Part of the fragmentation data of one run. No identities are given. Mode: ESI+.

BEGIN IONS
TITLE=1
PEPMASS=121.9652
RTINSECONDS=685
121.9653 100
END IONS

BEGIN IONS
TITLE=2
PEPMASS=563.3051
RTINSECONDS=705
186.9558 3
217.0921 3
241.0349 3
322.1096 3
403.1922 3
404.1980 4
405.2054 4
419.2209 8
420.2255 5
421.2446 3
433.2025 14
433.2351 7
433.7025 4
434.2005 4
434.2440 4
435.2548 13
436.2550 4
438.2884 3
447.2187 10
448.2506 5
461.2335 8
462.2361 5
507.2925 4
519.2855 4
519.6023 3
535.2873 6
536.3000 3
563.3014 100
END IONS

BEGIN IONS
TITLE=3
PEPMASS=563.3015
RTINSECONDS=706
374.1485 1
394.2171 1
406.2138 1
417.1656 1
419.2226 3
420.2302 2
421.2296 1
433.2082 4
433.2344 3
434.2021 1
434.2428 2
435.2537 3
436.2565 1
447.2196 11
448.2279 3
461.2166 1
461.2719 1
462.2691 1
517.2457 1
520.2825 1
534.2653 1
535.2740 4
535.3102 2
536.2740 2
536.3138 1
537.3186 1
561.2699 1
563.3017 100
END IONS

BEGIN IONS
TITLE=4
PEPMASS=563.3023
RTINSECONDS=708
123.0397 2
193.0821 2
198.1161 2
272.9125 2
297.1154 2
305.1524 2
321.9121 3
403.1894 3
405.2067 5
419.2252 10
431.1765 2
432.2279 2
432.3919 2
433.1990 5
434.2518 7
435.2560 6
447.2147 8
448.2729 2
479.8232 2
507.2743 3
508.2862 2
519.2361 2
535.3088 9
536.3199 4
537.7114 2
548.2768 2
549.2806 2
563.3025 100
END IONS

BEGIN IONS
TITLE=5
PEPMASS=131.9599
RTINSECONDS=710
112.0161 9
116.9853 9
118.0247 10
121.9411 5
121.9662 100
131.9607 14
END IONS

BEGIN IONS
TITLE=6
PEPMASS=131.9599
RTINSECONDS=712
121.9666 100
122.0913 6
123.9708 11
131.9621 29
END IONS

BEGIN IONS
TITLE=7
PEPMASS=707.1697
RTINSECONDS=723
223.0616 7
225.0385 12
285.0120 8
295.1642 10
300.0429 4
305.0204 5
319.1609 4
355.0676 5
355.1711 6
356.0869 8
358.0706 5
373.0931 5
375.0869 6
395.8250 4
414.7551 5
448.7249 6
477.8277 4
507.2504 4
543.1689 5
547.6261 8
588.9424 7
699.6220 4
707.1653 100
END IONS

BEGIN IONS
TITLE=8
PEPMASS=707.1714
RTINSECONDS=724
103.0100 2
181.0807 1
269.0115 2
281.0516 2
288.0143 2
289.9486 2
299.0753 2
355.0656 2
356.0685 3
357.0580 3
358.0597 2
371.1043 5
372.1048 3
373.0958 2
373.1486 2
374.0793 2
383.1671 2
445.0996 1
445.1317 2
446.1223 4
462.7074 2
535.8250 2
641.8586 1
659.7449 2
669.3591 1
703.3478 2
704.3372 2
707.1699 100
END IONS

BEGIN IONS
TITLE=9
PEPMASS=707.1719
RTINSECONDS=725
161.9768 1
168.0388 2
210.0038 2
224.0749 2
239.0970 3
247.1593 2
283.0519 3
284.8159 1
285.0047 1
299.0696 2
343.0240 2
346.9760 2
372.0974 3
373.0944 4
398.2082 1
445.1201 2
446.1205 2
448.1157 2
475.3478 2
566.0010 1
599.5449 1
621.9656 2
654.5501 2
656.0017 1
671.1788 2
675.4734 1
704.2156 2
707.1721 100
END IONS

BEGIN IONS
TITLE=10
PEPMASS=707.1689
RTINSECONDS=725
90.9744 4
125.1330 3
184.0638 3
187.0370 3
234.1843 4
270.0391 3
287.2047 3
295.2243 3
299.0618 2
301.0609 3
301.2445 2
342.0162 2
357.0435 2
361.0213 4
372.0981 2
374.0953 3
380.9258 4
467.1452 3
556.6049 2
557.2629 4
613.8892 2
625.5541 2
636.9785 2
692.3494 3
694.8383 5
704.4481 3
705.4693 3
707.1709 100
END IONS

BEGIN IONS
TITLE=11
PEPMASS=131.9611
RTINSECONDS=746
112.0173 8
121.9648 100
123.9671 8
END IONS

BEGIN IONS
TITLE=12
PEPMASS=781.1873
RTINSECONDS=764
167.0555 4
215.9982 4
223.0659 4
224.0645 4
225.0388 5
227.0412 4
267.0005 3
273.1540 3
282.0566 3
285.0068 3
295.7864 4
298.0832 4
299.0261 3
302.0760 3
320.9563 4
339.1455 4
371.0995 7
372.0956 3
373.0975 6
413.3864 3
445.1137 11
447.1055 4
447.1283 3
602.8466 3
766.0007 3
778.0404 5
779.5230 5
781.1888 100
END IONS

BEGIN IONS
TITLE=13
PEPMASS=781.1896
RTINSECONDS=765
223.0599 3
225.0422 3
225.0608 3
250.9735 2
285.0120 2
297.0940 3
299.0487 2
299.0733 3
300.0725 2
301.0600 2
324.9865 3
345.0811 2
355.0581 5
356.0643 6
357.0676 4
360.0275 2
371.1068 4
372.0981 4
430.0865 3
431.0903 3
432.0934 2
447.1182 5
503.1136 2
505.1101 2
506.1061 2
778.2190 2
779.5217 2
781.1857 100
END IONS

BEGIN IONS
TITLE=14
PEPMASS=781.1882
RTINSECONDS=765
191.9981 2
223.0603 9
225.0462 3
269.9792 2
283.0490 3
299.0721 3
300.0635 5
301.0636 7
356.0674 2
357.0623 5
358.0806 3
358.8620 2
359.0219 4
371.1015 10
372.0988 4
373.0967 5
374.1045 4
375.1020 2
396.8651 2
445.0842 2
445.1219 2
446.1239 3
447.1299 3
504.0983 4
595.8167 3
656.8788 2
779.5280 3
781.1885 100
END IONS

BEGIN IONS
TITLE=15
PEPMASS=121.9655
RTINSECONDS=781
116.9737 3
121.9649 100
END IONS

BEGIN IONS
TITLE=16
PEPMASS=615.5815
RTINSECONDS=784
140.0706 7
158.9644 6
163.0686 6
274.9191 7
317.8763 6
337.9085 4
355.9342 7
358.0169 5
475.4114 5
613.5436 6
615.5858 100
END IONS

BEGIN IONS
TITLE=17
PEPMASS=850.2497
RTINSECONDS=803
167.0535 16
168.0571 13
223.0657 28
225.0436 35
225.1959 13
266.9991 14
281.0492 12
282.0495 16
283.0307 18
285.0143 44
299.0641 41
300.0577 38
355.0705 83
356.0620 15
358.1376 11
359.0165 20
360.0207 14
361.0161 21
371.1012 100
372.1027 26
373.0957 22
429.0829 14
445.0939 13
445.1240 24
447.1131 12
504.1224 12
520.1472 19
808.0020 16
END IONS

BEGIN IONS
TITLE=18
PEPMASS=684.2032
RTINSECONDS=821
139.0899 9
149.0453 12
167.0594 12
195.1013 10
225.0450 32
235.1360 8
239.0946 25
240.9339 7
257.0688 9
259.0457 8
281.0519 12
295.1061 19
299.0643 25
344.9709 11
355.0668 23
355.1133 9
356.0718 15
359.0383 19
362.0389 8
402.9669 9
418.9949 18
429.0902 100
430.0879 34
431.0814 14
436.9970 9
547.0704 7
651.1370 12
684.2065 76
END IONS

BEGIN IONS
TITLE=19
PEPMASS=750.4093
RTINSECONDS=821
161.1399 3
190.9020 3
219.0445 2
219.0913 6
225.0456 3
233.0261 2
331.1497 4
333.0640 4
333.1013 3
355.1447 3
387.2349 4
410.2233 3
431.1468 3
432.1322 3
465.1856 3
471.1546 3
489.2234 3
505.2015 2
521.2179 4
693.3463 15
694.3539 4
695.3495 3
709.3826 100
710.3842 39
710.4553 2
711.3821 47
712.3816 21
713.3973 5
END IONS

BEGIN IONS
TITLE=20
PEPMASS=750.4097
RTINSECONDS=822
331.1427 3
333.0670 3
387.2083 4
487.1825 3
489.1730 3
655.3254 2
677.3311 2
693.3533 10
694.3547 5
695.3446 2
709.3807 100
710.3865 39
711.3800 47
712.3787 17
713.3740 5
END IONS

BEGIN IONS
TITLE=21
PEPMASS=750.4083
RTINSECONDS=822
219.0907 5
271.0738 3
331.1486 5
333.0688 2
335.0647 3
387.2074 3
471.1462 3
473.1440 2
489.1854 3
693.3522 11
694.3541 4
695.3427 5
709.3810 100
710.3832 46
711.3806 39
712.3810 17
713.3868 4
750.4079 3
END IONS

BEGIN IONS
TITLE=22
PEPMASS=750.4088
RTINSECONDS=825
331.1495 2
387.2068 3
471.1523 2
693.3514 9
694.3564 3
695.3526 4
709.3820 100
710.3846 38
711.3826 47
712.3853 15
713.3824 3
END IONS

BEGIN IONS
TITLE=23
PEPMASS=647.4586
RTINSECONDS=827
147.1137 27
151.0076 6
153.0912 8
161.1294 5
162.1347 8
223.0957 7
235.0525 14
236.0574 6
253.0610 6
291.1237 8
305.1028 6
311.8605 8
316.8783 5
347.1703 22
348.1788 12
366.1945 6
369.2151 7
377.1591 6
409.2152 6
421.2271 9
441.2871 6
441.3254 7
443.3494 8
459.4191 5
478.9968 7
589.0369 7
627.3341 6
647.4647 100
END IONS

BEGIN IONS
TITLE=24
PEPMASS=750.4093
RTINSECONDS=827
219.0949 3
331.1482 3
387.2075 2
487.1827 2
693.3511 9
694.3532 4
695.3491 4
709.3822 100
710.3871 43
711.3818 45
712.3857 13
END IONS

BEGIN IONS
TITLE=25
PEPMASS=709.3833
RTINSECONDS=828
112.0767 10
190.9034 8
199.0084 10
207.8591 8
219.0915 9
232.0813 7
248.9506 10
258.0563 7
260.9814 7
269.0955 9
316.0601 6
319.0527 6
364.0811 6
371.1731 10
376.1018 6
385.9837 7
388.2049 8
433.1218 6
441.2914 7
447.1530 9
487.1929 7
523.2834 10
563.6501 12
637.2606 7
693.3589 13
696.3507 8
707.1362 6
709.3822 100
END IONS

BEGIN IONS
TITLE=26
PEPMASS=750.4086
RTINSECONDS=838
80.9475 4
254.1436 3
271.0911 3
315.0630 8
317.0384 3
321.9659 3
333.2459 3
415.1650 3
431.1252 3
455.1240 4
471.1407 5
487.1880 4
503.2135 4
573.0466 4
631.4273 4
653.3231 4
655.3345 3
693.3416 6
693.4453 3
694.3455 6
695.3425 6
696.3475 5
709.3838 100
710.3862 49
711.3820 41
712.3875 22
713.3804 3
750.4196 4
END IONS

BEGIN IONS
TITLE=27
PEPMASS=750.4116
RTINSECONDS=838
147.1181 4
219.0958 6
225.1106 4
237.0953 7
271.0833 5
314.1793 4
315.0556 4
419.0968 4
447.1851 5
471.1508 6
487.1902 5
505.1898 5
509.7331 4
547.1196 4
559.5606 4
655.3153 4
656.3257 5
689.0236 4
693.3565 9
694.3604 11
695.3508 5
709.3820 100
710.3853 50
711.3802 41
711.4752 5
712.3802 13
747.4974 4
750.4131 5
END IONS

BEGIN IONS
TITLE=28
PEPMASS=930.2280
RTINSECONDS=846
167.0637 10
225.0460 12
227.0509 12
239.0929 12
242.0901 8
281.0507 8
285.0056 16
297.0806 8
298.1051 9
299.0599 13
300.0595 15
301.0612 15
355.0724 38
356.0709 30
357.0786 10
361.0219 23
371.1018 9
371.1638 9
372.0930 16
373.1013 16
429.0867 9
430.0893 18
445.1297 19
447.1241 8
504.0679 8
573.3134 8
708.4552 9
930.2275 100
END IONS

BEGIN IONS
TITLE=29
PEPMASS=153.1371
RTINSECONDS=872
152.0805 14
152.1157 5
153.1116 12
153.1390 100
END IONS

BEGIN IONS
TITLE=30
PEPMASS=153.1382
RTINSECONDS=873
125.0831 6
153.1376 100
END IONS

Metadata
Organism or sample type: Citrus medica
MS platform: maXis 4G
Study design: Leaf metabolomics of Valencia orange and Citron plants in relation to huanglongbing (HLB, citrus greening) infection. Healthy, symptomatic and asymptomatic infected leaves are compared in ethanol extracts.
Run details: extract: ethanol; material: leaf; strain: Citron
Dataset: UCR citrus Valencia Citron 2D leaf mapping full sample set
